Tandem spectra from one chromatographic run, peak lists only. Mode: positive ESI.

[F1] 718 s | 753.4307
strong (>30%): 685.4343 686.4362
medium (5-30%): 94.0623 105.0876 226.9469 256.9677 331.1327 376.2743 388.8702 430.9084 510.5572 686.9414 687.4407 709.3823 710.3729 710.4177 711.3788 712.3873 726.4393 749.5120 750.5291 751.5223

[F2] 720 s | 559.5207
strong (>30%): 559.5166
medium (5-30%): 52.0194 158.9697 184.9760 216.9210 217.9261 227.2456 231.1079 353.9179 420.8919 422.8915 426.1424 491.2590 516.5242 525.3589 528.3281 555.8585 556.1307 556.4590 556.5767 557.4202 557.4719

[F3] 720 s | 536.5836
strong (>30%): 536.5793
medium (5-30%): 185.1249 226.9517 249.1423 263.2600 268.2159 284.2928 294.2441 310.3356 315.2032 380.2303 479.5262 486.4669 502.5000 519.5001 532.3336 533.2845 533.8192 534.3226 534.4836 534.5621 534.6043

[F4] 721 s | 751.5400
strong (>30%): 685.4380 751.5318
medium (5-30%): 686.4345 687.4344 709.3789 747.8510 749.5126
weak (<5%): 158.9672 226.9491 340.2890 413.2495 414.2536 447.9163 511.5720 544.5851 576.5424 628.3224 683.4459 700.0863 710.3760 711.3740 748.8619

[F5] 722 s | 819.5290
strong (>30%): 685.4310 751.5304 752.5370 753.5398
medium (5-30%): 142.9355 146.0982 152.0829 157.1009 158.9686 226.9697 227.9572 430.9179 478.5201 485.8530 511.3405 522.6055 544.1765 566.9017 686.4402 752.7174 798.5322 815.5059

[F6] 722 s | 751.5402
strong (>30%): 751.5310
medium (5-30%): 158.9647 413.2491 685.4340 686.4362 709.3876 710.3800 747.8472 748.8470 749.5030
weak (<5%): 61.9427 206.0244 217.1042 226.9468 311.2689 380.9214 430.9025 494.5630 555.2487 693.3517 711.3828 749.5609

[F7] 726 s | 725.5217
strong (>30%): 685.4343 686.4377 725.5150
medium (5-30%): 687.4365 723.5051
weak (<5%): 220.7940 226.9478 230.9960 283.1468 456.3498 460.3036 499.3065 510.5595 577.4410 588.4925 588.5553 589.5473 617.5586 688.4465 692.5450 701.8196 711.5964

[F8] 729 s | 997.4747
strong (>30%): 725.5148 726.5161
medium (5-30%): 226.9510 299.2284 302.8297 331.2668 337.1119 345.0262 388.8821 426.2818 430.9158 469.2798 494.5769 509.2631 686.4462 735.5349 747.5054 751.5255 770.8758 951.4739 983.8365 993.7576

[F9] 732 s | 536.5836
strong (>30%): 284.2947 536.5783
medium (5-30%): 110.0244 114.0923 129.9924 162.1979 226.2539 249.8027 254.2838 266.2805 273.1702 281.0541 282.2838 284.3324 297.3042 298.3414 299.0568 472.4322 495.5564 506.5281 533.5757 534.4982

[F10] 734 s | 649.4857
strong (>30%): 649.4764
medium (5-30%): 107.9158 124.0402 147.0419 158.9726 165.1231 204.1104 205.1086 226.9521 291.2615 378.9047 412.2932 468.3539 489.2678 514.9113 578.5122 579.5110 612.4462 630.5674 637.9473 647.4302 647.4443

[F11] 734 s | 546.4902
strong (>30%): 546.4851
medium (5-30%): 180.2030 180.9840 252.8725 417.3274 464.5580 467.5654 481.2496 492.5351 506.9984 511.2689 514.8074 543.3929 543.4808 543.5764 544.3677 544.4183 544.4617 544.5380

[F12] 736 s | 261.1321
strong (>30%): 261.1304
medium (5-30%): 174.1212 234.0884 259.0228 259.1195 259.2861
weak (<5%): 102.9989

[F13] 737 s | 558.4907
strong (>30%): 558.4843
weak (<5%): 158.9667 217.0838 226.9491 237.2230 254.2922 300.9214 328.1955 352.8954 357.1376 362.8165 485.1646 492.8087 511.2776 520.4942 529.3671 537.5076 538.5045 538.8278 555.3428 556.3347 556.4047

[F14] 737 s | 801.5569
strong (>30%): 801.5469
medium (5-30%): 158.9660 226.9499 263.1175 264.1268 313.2771 362.9260 430.9181 497.3146 498.3063 545.3048 546.3304 566.8950 639.4860 734.6044 797.5689 798.4536 798.5237 798.5820 799.4916 799.5429 799.6771

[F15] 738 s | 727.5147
strong (>30%): 685.4310 686.4401
medium (5-30%): 197.1163 226.9507 228.9589 240.1901 286.8998 320.8622 328.3109 366.2933 389.2986 391.9063 439.1651 467.5522 469.3570 495.0999 588.4979 687.4410 725.0110 725.5198 725.6227 727.5060

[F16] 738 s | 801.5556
strong (>30%): 801.5487
medium (5-30%): 158.9631 226.9490 242.9245 263.1228 270.9708 362.9248 423.3497 497.3090 498.9169 522.6033 546.3137 547.4113 558.4734 559.4872 559.5343 697.5222 702.8541 720.6073 736.5890 797.5689 798.5748

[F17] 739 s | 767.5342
strong (>30%): 226.9507
medium (5-30%): 107.9634 142.9380 158.9637 227.9645 232.0955 362.9260 369.2322 426.1387 430.9136 441.3451 494.5628 496.9307 551.5181 558.4780 566.8860 634.8687 688.5398 702.8670 764.5422 765.5115 767.5234

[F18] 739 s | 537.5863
strong (>30%): 262.2516 263.2548 518.4955 519.4943 537.5801
medium (5-30%): 109.0975 146.0550 230.9285 245.2212 284.2994 408.4713 488.4737 494.3653 500.4789 501.4792 519.5491 520.5025 534.5062 534.5450 535.3322 535.4719 535.5577

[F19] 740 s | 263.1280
strong (>30%): 261.1310 263.1255
medium (5-30%): 100.8633 190.9795 234.1161 242.8640 246.1643
weak (<5%): 128.9530 130.0128 147.1128 151.0859 190.0422 229.8526 234.0765 239.8368 242.0754 251.0373 252.8643 261.0315

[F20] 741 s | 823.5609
strong (>30%): 823.5502
medium (5-30%): 158.1028 226.9500 270.0476 273.1963 277.1876 411.2269 413.2553 430.9187 469.9282 567.3180 672.4151 707.5044 708.3514 708.5159 741.4805 751.5991 819.5979 821.5493 821.6058 821.6821 821.8645

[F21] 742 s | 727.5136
strong (>30%): 236.2378 685.4352 686.4359 687.4486 725.5078 727.5046
medium (5-30%): 158.9633 226.9488 265.2583 421.3372 447.2848 497.3129 566.5404 590.4916 657.5146 688.4473 690.4834 710.5953 723.5084 724.5502 725.3744 725.6183

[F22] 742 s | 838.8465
strong (>30%): 226.9496 430.9130 566.8868 702.8595
medium (5-30%): 158.9615 173.0812 293.8239 362.9301 411.3109 428.9111 498.9078 634.8713 635.8922 661.6664 680.4988 703.8627 711.8715 732.8166 770.8400 795.5811 812.9982 835.5312

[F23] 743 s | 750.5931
strong (>30%): 746.8427 747.8467 750.5832
medium (5-30%): 160.9655 226.9518 303.1655 467.5371 494.5638 495.5851 508.5913 615.1071 676.4451 709.3844 709.5583 710.3975 711.3698 712.4026 728.7762 746.5765 747.4351 747.5380 748.8480

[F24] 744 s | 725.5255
strong (>30%): 725.5161
medium (5-30%): 469.2780 497.3044 685.4318 686.4360
weak (<5%): 224.2372 236.2350 239.2350 285.2404 313.2704 362.9279 430.9123 448.0629 470.2792 475.3217 498.3116 499.3099 524.8143 548.5378 687.4441 723.5410 723.6274

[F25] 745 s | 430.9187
strong (>30%): 226.9510
medium (5-30%): 90.9805 158.9615 201.7870 215.0824 217.8347 226.2623 227.9628 231.0894 236.0959 252.8751 294.9429 349.1078 362.9360 428.2778 429.3056
weak (<5%): 428.3251

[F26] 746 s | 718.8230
strong (>30%): 718.8127
medium (5-30%): 226.9529 313.2790 331.1797 412.4984 430.9082 437.2479 447.9138 465.2992 466.5361 467.5385 518.3615 523.4713 524.8154 541.4955 585.4716 647.4687 655.3492 684.4604 716.4559 716.6477 716.8022

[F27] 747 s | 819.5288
strong (>30%): 751.5312 752.5325
medium (5-30%): 469.2740 523.3210 524.3219 753.5350
weak (<5%): 299.0622 339.2841 495.2825 509.2644 525.3359 754.5394 773.5123 774.5200 816.5132 819.5302

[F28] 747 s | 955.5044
strong (>30%): 751.5304 752.5347
medium (5-30%): 226.9487 259.0820 273.1729 327.2274 469.2743 509.2739 523.3264 524.3193 545.3058 545.4115 564.3094 658.6039 696.2993 753.5336 754.5286 773.5246 774.5131 909.4863
weak (<5%): 185.0516 910.4988

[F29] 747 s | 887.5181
strong (>30%): 751.5300 752.5348
medium (5-30%): 469.2785 494.5628 523.3253 753.5372
weak (<5%): 173.1534 305.1740 307.2090 327.2260 329.1656 339.2892 470.2770 495.2913 495.5670 497.3092 524.3328 601.5260 629.3896 751.1340 751.3935 755.5731

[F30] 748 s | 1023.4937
strong (>30%): 751.5303 752.5380
medium (5-30%): 150.9950 226.9500 281.1508 284.0346 299.0631 467.5129 495.3118 509.2648 510.2666 523.3198 563.3084 671.6198 753.5305 754.5273 773.5139 774.5168 841.4981 977.4615 978.4803 979.4663

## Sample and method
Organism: Cyanobacteria
MS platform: maXis
Preparation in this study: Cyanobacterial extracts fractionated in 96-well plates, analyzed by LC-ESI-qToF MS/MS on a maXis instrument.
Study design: A library of chromatographic fractions from cyanobacteria collections was profiled by LC-MS/MS for molecular networking and natural product discovery. Runs are plate-well fractions plus DMSO and solvent blanks; no treatment comparison is designed.
Sample: method: LC-ESI-qToF MS/MS, maXis
Project: Cyanobacteria
